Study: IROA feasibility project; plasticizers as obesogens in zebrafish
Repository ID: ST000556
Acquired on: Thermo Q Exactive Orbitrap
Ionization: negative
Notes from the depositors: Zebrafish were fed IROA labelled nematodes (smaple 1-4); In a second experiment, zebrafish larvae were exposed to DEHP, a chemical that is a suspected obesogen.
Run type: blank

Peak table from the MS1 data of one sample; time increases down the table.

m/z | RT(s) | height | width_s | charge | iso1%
197.940 | 149 | 1.8e4 | 2 | - | -
352.931 | 149 | 1.6e4 | 2 | - | -
112.004 | 150 | 1.6e4 | 2 | - | -
128.959 | 150 | 1.4e4 | 5 | - | -
144.992 | 150 | 1.4e4 | 4 | - | -
316.947 | 150 | 1.4e4 | 2 | - | -
229.916 | 150 | 8.7e3 | 9 | - | -
238.891 | 151 | 5.0e4 | 364 | - | -
117.114 | 151 | 8.5e3 | 6 | - | -
100.988 | 151 | 7.1e4 | 5 | - | -
203.983 | 151 | 1.3e4 | 2 | - | -
112.989 | 151 | 1.5e4 | 2 | - | -
642.859 | 152 | 1.5e4 | 2 | - | -
128.010 | 152 | 1.3e4 | 4 | - | -
102.948 | 152 | 1.5e4 | 2 | - | -
91.995 | 152 | 1.2e4 | 2 | - | -
374.912 | 153 | 2.4e4 | 4 | - | -
198.894 | 153 | 2.6e4 | 1 | - | -
258.971 | 154 | 1.3e4 | 11 | - | -
146.966 | 154 | 9.5e3 | 7 | - | -
208.947 | 154 | 2.6e4 | 15 | - | -
310.917 | 154 | 1.7e4 | 1 | - | -
299.859 | 154 | 1.4e4 | 2 | - | -
91.995 | 154 | 1.4e4 | 2 | - | -
113.035 | 154 | 1.3e4 | 4 | - | -
119.947 | 154 | 8.5e3 | 2 | - | -
231.978 | 154 | 1.9e4 | 3 | - | -
117.015 | 155 | 9.1e3 | 2 | - | -
144.991 | 155 | 9.6e3 | 3 | - | -
344.880 | 156 | 1.9e4 | 2 | - | -
128.035 | 156 | 8.4e3 | 1 | - | -
219.893 | 156 | 2.1e4 | 5 | - | -
103.999 | 156 | 1.4e4 | 2 | - | -
114.990 | 157 | 1.7e4 | 2 | - | -
219.949 | 157 | 1.7e4 | 2 | - | -
114.984 | 157 | 1.3e4 | 2 | - | -
94.980 | 157 | 9.0e3 | 6 | - | -
144.975 | 157 | 2.8e4 | 3 | - | -
308.914 | 157 | 2.4e4 | 9 | - | -
128.959 | 157 | 1.5e4 | 5 | - | -
118.966 | 157 | 9.0e3 | 7 | - | -
119.947 | 157 | 1.4e4 | 3 | - | -
340.937 | 158 | 2.2e4 | 4 | - | -
117.016 | 158 | 1.5e4 | 2 | - | -
92.025 | 158 | 8.5e3 | 3 | - | -
259.876 | 158 | 4.0e4 | 7 | - | -
302.899 | 158 | 1.8e4 | 3 | - | -
136.932 | 158 | 1.8e4 | 2 | - | -
117.114 | 159 | 1.5e4 | 2 | - | -
116.850 | 159 | 1.1e4 | 2 | - | -
94.980 | 159 | 1.3e4 | 2 | - | -
310.917 | 160 | 1.3e4 | 3 | - | -
256.902 | 160 | 1.8e4 | 1 | - | -
146.010 | 160 | 1.3e4 | 3 | - | -
117.017 | 160 | 1.1e4 | 6 | - | -
89.024 | 161 | 2.8e4 | 6 | - | -
100.988 | 161 | 7.4e4 | 8 | - | -
146.966 | 161 | 1.1e4 | 2 | - | -
128.959 | 161 | 8.6e3 | 1 | - | -
536.897 | 161 | 1.6e4 | 3 | - | -
102.020 | 161 | 2.0e4 | 3 | - | -
178.884 | 161 | 1.6e4 | 3 | - | -
126.944 | 161 | 1.5e4 | 1 | - | -
196.941 | 162 | 1.7e4 | 4 | - | -
154.974 | 163 | 8.5e3 | 11 | - | -
100.988 | 164 | 6.9e4 | 2 | - | -
148.944 | 164 | 2.0e4 | 2 | - | -
316.947 | 164 | 8.5e3 | 8 | - | -
419.907 | 165 | 1.4e4 | 2 | - | -
334.877 | 165 | 1.6e4 | 1 | - | -
162.988 | 166 | 1.6e4 | 6 | - | -
142.946 | 166 | 8.5e3 | 2 | - | -
227.900 | 166 | 1.3e4 | 4 | - | -
116.950 | 166 | 1.3e4 | 7 | - | -
318.829 | 166 | 1.7e4 | 8 | - | -
103.999 | 167 | 1.5e4 | 2 | - | -
206.972 | 167 | 1.4e4 | 2 | - | -
298.916 | 167 | 2.2e4 | 4 | - | -
254.884 | 167 | 1.4e4 | 1 | - | -
100.988 | 167 | 6.5e4 | 3 | - | -
118.966 | 168 | 1.4e4 | 2 | - | -
176.952 | 168 | 8.5e3 | 2 | - | -
184.970 | 168 | 2.3e4 | 4 | - | -
269.854 | 168 | 1.4e4 | 1 | - | -
114.984 | 168 | 1.4e4 | 12 | - | -
88.902 | 169 | 8.0e4 | 1 | - | -
89.024 | 169 | 2.9e4 | 2 | - | -
102.949 | 169 | 8.5e3 | 5 | - | -
112.004 | 169 | 8.6e3 | 5 | - | -
144.945 | 169 | 1.7e4 | 3 | - | -
94.980 | 169 | 1.6e4 | 6 | - | -
642.858 | 170 | 1.5e4 | 2 | - | -
100.985 | 170 | 2.6e4 | 3 | - | -
115.015 | 170 | 1.9e4 | 1 | - | -
316.947 | 170 | 1.3e4 | 1 | - | -
111.020 | 170 | 8.9e3 | 11 | - | -
246.971 | 171 | 2.2e4 | 3 | - | -
199.937 | 171 | 1.6e4 | 2 | - | -
524.864 | 171 | 1.5e4 | 1 | - | -
103.999 | 171 | 1.3e4 | 4 | - | -
128.959 | 171 | 1.5e4 | 2 | - | -
310.917 | 171 | 1.3e4 | 4 | - | -
117.115 | 171 | 1.5e4 | 2 | - | -
212.966 | 171 | 1.5e4 | 2 | - | -
100.988 | 172 | 6.9e4 | 4 | - | -
144.976 | 172 | 2.2e4 | 3 | - | -
203.983 | 172 | 1.8e4 | 3 | - | -
316.947 | 172 | 1.4e4 | 2 | - | -
92.025 | 172 | 8.9e3 | 2 | - | -
90.980 | 172 | 8.6e3 | 18 | - | -
227.900 | 172 | 8.5e3 | 2 | - | -
157.979 | 173 | 2.1e4 | 2 | - | -
313.946 | 173 | 1.7e4 | 1 | - | -
419.906 | 173 | 8.6e3 | 3 | - | -
160.842 | 174 | 1.8e4 | 1 | - | -
334.877 | 174 | 1.7e4 | 2 | - | -
121.030 | 174 | 2.6e4 | 6 | - | -
100.988 | 174 | 7.0e4 | 3 | - | -
120.002 | 174 | 2.0e4 | 1 | - | -
91.995 | 175 | 1.6e4 | 2 | - | -
116.035 | 175 | 9.2e3 | 8 | - | -
170.921 | 176 | 1.8e4 | 2 | - | -
196.941 | 176 | 1.5e4 | 1 | - | -
94.980 | 177 | 1.7e4 | 3 | - | -
198.894 | 177 | 1.7e4 | 1 | - | -
524.862 | 178 | 8.5e3 | 10 | - | -
100.988 | 178 | 7.4e4 | 2 | - | -
117.016 | 178 | 1.6e4 | 7 | - | -
111.020 | 178 | 1.4e4 | 6 | - | -
536.897 | 178 | 1.6e4 | 2 | - | -
184.970 | 179 | 2.3e4 | 3 | - | -
310.917 | 179 | 1.3e4 | 2 | - | -
128.035 | 179 | 1.8e4 | 1 | - | -
178.884 | 179 | 8.5e3 | 10 | - | -
119.947 | 179 | 8.4e3 | 3 | - | -
222.936 | 180 | 2.5e4 | 4 | - | -
372.901 | 180 | 9.0e3 | 5 | - | -
88.902 | 180 | 7.8e4 | 1 | - | -
162.839 | 180 | 1.6e4 | 1 | - | -
90.980 | 180 | 9.1e3 | 4 | - | -
100.988 | 180 | 8.1e4 | 3 | - | -
92.007 | 180 | 6.7e4 | 32 | - | -
162.988 | 180 | 1.9e4 | 2 | - | -
129.976 | 180 | 8.8e3 | 14 | - | -
78.959 | 181 | 2.2e4 | 2 | - | -
136.932 | 181 | 2.1e4 | 3 | - | -
316.947 | 181 | 9.2e3 | 2 | - | -
90.912 | 181 | 8.7e3 | 5 | - | -
238.878 | 181 | 2.3e4 | 5 | - | -
310.917 | 181 | 1.2e4 | 4 | - | -
221.941 | 182 | 2.7e4 | 8 | - | -
189.999 | 182 | 2.0e4 | 2 | - | -
258.971 | 182 | 1.6e4 | 2 | - | -
642.859 | 182 | 1.5e4 | 2 | - | -
419.906 | 182 | 1.8e4 | 5 | - | -
117.115 | 182 | 1.3e4 | 3 | - | -
146.966 | 183 | 9.3e3 | 2 | - | -
160.842 | 183 | 1.7e4 | 2 | - | -
91.026 | 183 | 9.1e3 | 5 | - | -
536.897 | 183 | 1.3e4 | 8 | - | -
88.901 | 184 | 7.8e4 | 5 | - | -
328.907 | 184 | 2.7e4 | 4 | - | -
89.076 | 185 | 7.0e4 | 2 | - | -
118.992 | 185 | 2.4e4 | 61 | - | -
112.989 | 185 | 1.8e4 | 3 | - | -
316.948 | 185 | 8.7e3 | 3 | - | -
199.937 | 185 | 8.6e3 | 5 | - | -
440.885 | 185 | 1.7e4 | 2 | - | -
148.025 | 186 | 2.8e4 | 2 | - | -
140.986 | 186 | 2.7e4 | 5 | - | -
334.877 | 186 | 1.5e4 | 3 | - | -
114.984 | 186 | 8.7e3 | 4 | - | -
144.923 | 186 | 2.7e4 | 2 | - | -
229.963 | 186 | 1.6e4 | 2 | - | -
197.940 | 186 | 1.4e4 | 2 | - | -
100.988 | 187 | 6.6e4 | 2 | - | -
344.880 | 187 | 2.1e4 | 1 | - | -
180.999 | 187 | 1.7e4 | 2 | - | -
111.020 | 187 | 1.6e4 | 9 | - | -
310.917 | 187 | 1.3e4 | 3 | - | -
102.949 | 187 | 1.5e4 | 4 | - | -
140.981 | 187 | 9.4e3 | 23 | - | -
238.878 | 188 | 1.8e4 | 2 | - | -
156.963 | 188 | 2.5e4 | 11 | - | -
100.988 | 188 | 6.8e4 | 1 | - | -
198.894 | 188 | 1.9e4 | 5 | - | -
262.893 | 188 | 8.5e3 | 1 | - | -
310.931 | 189 | 1.8e4 | 2 | - | -
148.944 | 189 | 1.7e4 | 1 | - | -
313.945 | 189 | 1.7e4 | 1 | - | -
116.851 | 189 | 9.3e3 | 2 | - | -
117.114 | 190 | 1.4e4 | 2 | - | -
117.016 | 190 | 1.3e4 | 16 | - | -
162.839 | 190 | 8.7e3 | 3 | - | -
90.912 | 190 | 8.6e3 | 2 | - | -
524.863 | 190 | 1.2e4 | 13 | - | -
100.988 | 190 | 6.3e4 | 2 | - | -
178.884 | 190 | 1.3e4 | 2 | - | -
103.999 | 190 | 1.2e4 | 9 | - | -
115.999 | 190 | 1.8e4 | 1 | - | -
94.980 | 190 | 1.6e4 | 8 | - | -
157.979 | 191 | 2.4e4 | 2 | - | -
116.035 | 191 | 8.9e3 | 13 | - | -
310.931 | 191 | 2.3e4 | 2 | - | -
150.983 | 191 | 8.8e3 | 2 | - | -
263.939 | 192 | 2.3e4 | 2 | - | -
212.966 | 192 | 1.7e4 | 9 | - | -
278.980 | 192 | 3.3e4 | 29 | - | -
146.010 | 192 | 8.7e3 | 17 | - | -
100.988 | 193 | 7.3e4 | 3 | - | -
340.938 | 193 | 2.7e4 | 3 | - | -
308.914 | 193 | 2.5e4 | 2 | - | -
98.024 | 193 | 1.9e4 | 3 | - | -
334.877 | 194 | 1.9e4 | 1 | - | -
100.988 | 194 | 6.2e4 | 2 | - | -
530.880 | 194 | 2.7e4 | 5 | - | -
419.906 | 195 | 8.5e3 | 14 | - | -
160.918 | 195 | 1.6e4 | 2 | - | -
536.896 | 196 | 1.7e4 | 2 | - | -
103.999 | 196 | 1.4e4 | 2 | - | -
100.988 | 196 | 6.3e4 | 3 | - | -
146.966 | 197 | 8.4e3 | 4 | - | -
231.978 | 197 | 1.6e4 | 3 | - | -
318.829 | 198 | 1.5e4 | 1 | - | -
102.020 | 198 | 1.8e4 | 3 | - | -
103.999 | 198 | 1.5e4 | 3 | - | -
111.020 | 198 | 8.5e3 | 6 | - | -
231.932 | 199 | 1.6e4 | 2 | - | -
146.010 | 199 | 8.9e3 | 9 | - | -
100.988 | 199 | 6.7e4 | 2 | - | -
208.917 | 199 | 2.6e4 | 9 | - | -
219.893 | 200 | 2.2e4 | 2 | - | -
222.936 | 200 | 2.2e4 | 6 | - | -
262.893 | 200 | 8.5e3 | 5 | - | -
238.878 | 200 | 2.3e4 | 5 | - | -
298.916 | 200 | 1.9e4 | 8 | - | -
116.949 | 200 | 1.4e4 | 23 | - | -
162.989 | 200 | 1.9e4 | 2 | - | -
91.995 | 201 | 1.3e4 | 3 | - | -
100.988 | 201 | 7.1e4 | 1 | - | -
230.975 | 201 | 1.8e4 | 4 | - | -
117.114 | 201 | 1.6e4 | 2 | - | -
116.850 | 202 | 1.3e4 | 2 | - | -
90.912 | 202 | 9.6e3 | 1 | - | -
310.917 | 202 | 1.4e4 | 6 | - | -
100.988 | 202 | 6.6e4 | 1 | - | -
101.007 | 202 | 1.5e4 | 5 | - | -
117.016 | 202 | 1.1e4 | 22 | - | -
94.980 | 202 | 1.7e4 | 4 | - | -
316.947 | 202 | 1.4e4 | 5 | - | -
202.950 | 203 | 1.1e4 | 1 | - | -
308.914 | 203 | 2.3e4 | 2 | - | -
100.988 | 204 | 6.2e4 | 1 | - | -
78.958 | 204 | 2.0e4 | 4 | - | -
230.899 | 204 | 1.4e4 | 1 | - | -
346.888 | 204 | 8.7e3 | 5 | - | -
111.020 | 204 | 8.7e3 | 2 | - | -
211.981 | 204 | 1.7e4 | 1 | - | -
352.931 | 205 | 2.1e4 | 2 | - | -
352.906 | 205 | 8.8e3 | 4 | - | -
178.977 | 205 | 1.9e4 | 11 | - | -
100.988 | 205 | 7.2e4 | 5 | - | -
196.941 | 206 | 1.6e4 | 2 | - | -
226.928 | 206 | 1.6e4 | 2 | - | -
231.955 | 206 | 1.3e4 | 6 | - | -
100.985 | 207 | 2.6e4 | 3 | - | -
144.945 | 207 | 1.6e4 | 1 | - | -
117.018 | 207 | 1.0e4 | 10 | - | -
308.930 | 207 | 2.0e4 | 1 | - | -
103.999 | 207 | 1.6e4 | 3 | - | -
146.966 | 207 | 9.5e3 | 5 | - | -
178.958 | 208 | 2.9e4 | 3 | - | -
340.938 | 208 | 2.1e4 | 3 | - | -
130.014 | 208 | 2.3e4 | 6 | - | -
150.962 | 208 | 3.0e4 | 3 | - | -
160.842 | 209 | 1.3e4 | 3 | - | -
88.901 | 209 | 7.1e4 | 1 | - | -
310.917 | 209 | 1.5e4 | 8 | - | -
150.983 | 209 | 1.4e4 | 2 | - | -
118.992 | 210 | 2.3e4 | 61 | - | -
330.923 | 210 | 1.9e4 | 5 | - | -
89.076 | 210 | 7.8e4 | 1 | - | -
220.951 | 210 | 9.0e3 | 2 | - | -
358.948 | 210 | 8.5e3 | 5 | - | -
256.902 | 210 | 1.9e4 | 4 | - | -
198.918 | 210 | 8.4e3 | 3 | - | -
302.899 | 211 | 2.0e4 | 1 | - | -
258.971 | 211 | 1.5e4 | 1 | - | -
101.007 | 212 | 1.8e4 | 4 | - | -
524.863 | 212 | 1.3e4 | 15 | - | -
102.949 | 212 | 1.3e4 | 9 | - | -
100.988 | 212 | 6.5e4 | 4 | - | -
286.934 | 212 | 1.8e4 | 2 | - | -
90.980 | 212 | 1.3e4 | 7 | - | -
144.976 | 212 | 2.7e4 | 13 | - | -
120.002 | 212 | 1.7e4 | 2 | - | -
178.884 | 212 | 1.4e4 | 2 | - | -
140.981 | 213 | 9.4e3 | 4 | - | -
96.960 | 213 | 6.5e4 | 252 | - | -
374.914 | 214 | 2.4e4 | 1 | - | -
208.938 | 214 | 1.5e4 | 4 | - | -
111.020 | 214 | 1.4e4 | 3 | - | -
162.839 | 214 | 1.4e4 | 12 | - | -
127.015 | 214 | 1.6e4 | 2 | - | -
334.877 | 214 | 1.4e4 | 7 | - | -
100.988 | 214 | 7.1e4 | 3 | - | -
203.983 | 215 | 1.4e4 | 2 | - | -
160.842 | 216 | 1.4e4 | 3 | - | -
88.901 | 216 | 8.0e4 | 1 | - | -
140.981 | 216 | 1.1e4 | 10 | - | -
128.960 | 217 | 8.7e3 | 5 | - | -
446.900 | 217 | 1.6e4 | 4 | - | -
103.999 | 217 | 1.3e4 | 6 | - | -
117.115 | 217 | 1.2e4 | 1 | - | -
100.988 | 217 | 6.5e4 | 1 | - | -
229.963 | 217 | 2.0e4 | 3 | - | -
286.934 | 217 | 2.6e4 | 1 | - | -
100.988 | 218 | 6.1e4 | 1 | - | -
117.114 | 218 | 8.4e3 | 2 | - | -
290.934 | 219 | 2.0e4 | 2 | - | -
117.016 | 219 | 1.4e4 | 6 | - | -
101.007 | 220 | 1.6e4 | 3 | - | -
358.947 | 220 | 1.5e4 | 2 | - | -
100.988 | 221 | 6.6e4 | 4 | - | -
117.016 | 221 | 9.7e3 | 14 | - | -
121.030 | 221 | 2.4e4 | 4 | - | -
314.907 | 221 | 8.8e3 | 2 | - | -
144.992 | 221 | 1.4e4 | 2 | - | -
372.901 | 221 | 8.6e3 | 3 | - | -
221.941 | 222 | 2.7e4 | 11 | - | -
308.930 | 222 | 1.8e4 | 6 | - | -
114.984 | 222 | 9.1e3 | 2 | - | -
82.971 | 222 | 1.9e4 | 2 | - | -
262.892 | 222 | 8.7e3 | 3 | - | -
530.880 | 223 | 2.8e4 | 6 | - | -
229.916 | 223 | 1.4e4 | 4 | - | -
150.983 | 223 | 8.7e3 | 2 | - | -
136.932 | 223 | 1.9e4 | 2 | - | -
88.901 | 223 | 5.6e4 | 2 | - | -
242.907 | 223 | 2.1e4 | 2 | - | -
100.988 | 223 | 7.3e4 | 1 | - | -
374.912 | 224 | 2.3e4 | 2 | - | -
89.076 | 224 | 4.8e4 | 2 | - | -
189.999 | 224 | 8.4e3 | 8 | - | -
114.989 | 224 | 1.9e4 | 1 | - | -
536.897 | 224 | 1.5e4 | 4 | - | -
212.966 | 225 | 1.4e4 | 2 | - | -
116.986 | 225 | 4.3e4 | 2 | - | -
144.923 | 225 | 2.6e4 | 9 | - | -
310.932 | 225 | 2.2e4 | 5 | - | -
117.018 | 225 | 1.1e4 | 8 | - | -
358.947 | 225 | 1.5e4 | 2 | - | -
206.973 | 225 | 1.4e4 | 2 | - | -
116.949 | 226 | 1.5e4 | 19 | - | -
89.077 | 226 | 6.1e4 | 1 | - | -
112.989 | 226 | 1.9e4 | 2 | - | -
310.917 | 226 | 1.4e4 | 3 | - | -
100.988 | 227 | 6.3e4 | 5 | - | -
156.963 | 227 | 2.3e4 | 2 | - | -
88.901 | 228 | 7.1e4 | 1 | - | -
263.939 | 228 | 2.1e4 | 5 | - | -
101.007 | 228 | 1.5e4 | 3 | - | -
103.003 | 229 | 2.4e4 | 13 | - | -
99.020 | 229 | 9.7e3 | 2 | - | -
642.859 | 229 | 8.5e3 | 5 | - | -
219.950 | 229 | 1.7e4 | 1 | - | -
102.020 | 229 | 1.5e4 | 7 | - | -
231.955 | 229 | 8.9e3 | 4 | - | -
246.944 | 229 | 3.0e4 | 8 | - | -
219.893 | 230 | 2.0e4 | 1 | - | -
116.035 | 230 | 1.5e4 | 1 | - | -
88.901 | 230 | 8.2e4 | 1 | - | -
252.907 | 230 | 8.4e3 | 2 | - | -
268.953 | 231 | 3.4e4 | 23 | - | -
189.999 | 231 | 1.4e4 | 6 | - | -
238.914 | 231 | 1.5e4 | 2 | - | -
222.936 | 231 | 2.4e4 | 3 | - | -
128.959 | 231 | 1.5e4 | 3 | - | -
316.947 | 231 | 8.6e3 | 4 | - | -
197.940 | 231 | 1.7e4 | 4 | - | -
203.983 | 232 | 8.4e3 | 14 | - | -
89.076 | 232 | 4.5e4 | 1 | - | -
78.958 | 232 | 2.0e4 | 2 | - | -
104.954 | 232 | 2.7e4 | 6 | - | -
149.009 | 232 | 1.8e4 | 1 | - | -
100.988 | 233 | 7.2e4 | 4 | - | -
92.007 | 233 | 7.3e4 | 68 | - | -
212.966 | 233 | 1.4e4 | 1 | - | -
312.895 | 233 | 3.2e4 | 15 | - | -
126.944 | 233 | 8.7e3 | 3 | - | -
100.988 | 233 | 6.5e4 | 1 | - | -
117.016 | 234 | 1.4e4 | 4 | - | -
176.953 | 234 | 1.3e4 | 1 | - | -
178.977 | 234 | 2.6e4 | 34 | - | -
440.886 | 234 | 2.0e4 | 2 | - | -
102.949 | 235 | 1.5e4 | 7 | - | -
358.948 | 235 | 1.4e4 | 2 | - | -
88.901 | 235 | 7.8e4 | 1 | - | -
352.931 | 235 | 1.8e4 | 2 | - | -
100.988 | 236 | 6.4e4 | 2 | - | -
